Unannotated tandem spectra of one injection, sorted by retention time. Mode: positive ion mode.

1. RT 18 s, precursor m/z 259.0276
80.948 <50.9>  82.945 <9.0>  135.003 <100.0>  143.031 <4.0>  203.015 <10.1>

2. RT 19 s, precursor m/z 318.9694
80.948 <92.0>  87.977 <3.2>  118.086 <3.7>  135.003 <8.8>  138.906 <23.6>  154.969 <3.1>  191.040 <3.0>  203.015 <10.5>  203.052 <100.0>  204.056 <4.0>

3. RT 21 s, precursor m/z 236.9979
62.982 <10.5>  103.013 <21.5>  131.008 <4.5>  132.987 <100.0>  146.060 <9.9>  147.003 <11.0>  156.987 <5.9>  176.066 <13.8>  218.988 <3.1>  236.998 <30.0>

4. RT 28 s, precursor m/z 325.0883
80.948 <3.5>  82.945 <26.6>  120.081 <3.4>  127.012 <12.1>  149.021 <79.5>  194.067 <6.8>  194.103 <26.1>  199.021 <2.6>  210.050 <18.9>  221.054 <17.7>  222.058 <2.4>  280.127 <14.9>  281.130 <3.6>  325.089 <100.0>

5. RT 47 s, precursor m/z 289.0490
56.965 <8.4>  84.960 <9.0>  90.976 <11.6>  192.033 <11.1>  215.049 <7.7>  217.065 <21.0>  235.075 <13.9>  237.908 <7.7>  243.044 <6.5>  261.054 <100.0>  262.059 <6.4>  279.065 <38.8>

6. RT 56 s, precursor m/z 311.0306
65.075 <3.8>  84.081 <4.9>  130.065 <4.9>  140.071 <4.9>  172.840 <6.0>  283.036 <11.1>  288.929 <7.0>  301.046 <5.8>  311.031 <100.0>

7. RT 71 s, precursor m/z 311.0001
56.965 <3.6>  178.017 <17.8>  180.033 <15.7>  196.028 <26.0>  198.044 <21.9>  206.012 <18.3>  208.028 <3.8>  224.023 <94.1>  225.027 <6.3>  242.033 <21.2>  269.975 <9.8>  287.984 <100.0>  288.017 <3.3>  288.928 <3.4>  288.986 <6.2>  305.995 <40.9>

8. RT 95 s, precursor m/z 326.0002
161.095 <3.9>  205.017 <20.8>  223.028 <100.0>  226.916 <4.2>  241.038 <44.8>  247.118 <16.8>  251.820 <4.0>  274.906 <9.2>  298.935 <13.9>  302.984 <42.3>  320.995 <16.6>

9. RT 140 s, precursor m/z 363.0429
84.959 <6.1>  180.044 <6.4>  198.055 <5.7>  208.039 <22.6>  226.050 <15.1>  317.037 <7.5>  335.048 <33.0>  344.054 <5.3>  353.059 <100.0>  354.064 <8.7>  363.044 <56.2>

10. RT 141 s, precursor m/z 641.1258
88.942 <4.7>  94.068 <3.8>  186.053 <29.3>  187.056 <5.2>  208.037 <5.0>  213.111 <4.1>  317.040 <4.8>  323.056 <5.7>  331.653 <4.7>  335.049 <27.5>  353.059 <79.2>  354.062 <5.1>  355.345 <5.3>  363.044 <53.8>  371.070 <100.0>  381.052 <16.3>  431.389 <4.5>  475.045 <4.4>  595.119 <9.6>  613.134 <33.6>

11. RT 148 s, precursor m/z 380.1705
188.107 <12.7>  204.138 <100.0>  380.172 <19.2>

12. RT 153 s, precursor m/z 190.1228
84.960 <3.1>  88.952 <2.8>  105.963 <13.2>  116.966 <19.6>  121.966 <3.9>  131.085 <3.8>  139.982 <37.7>  144.044 <35.5>  148.076 <10.9>  149.953 <3.6>  166.981 <4.4>  167.977 <58.6>  171.121 <4.2>  173.082 <3.1>  174.091 <91.3>  175.095 <23.8>  190.122 <100.0>
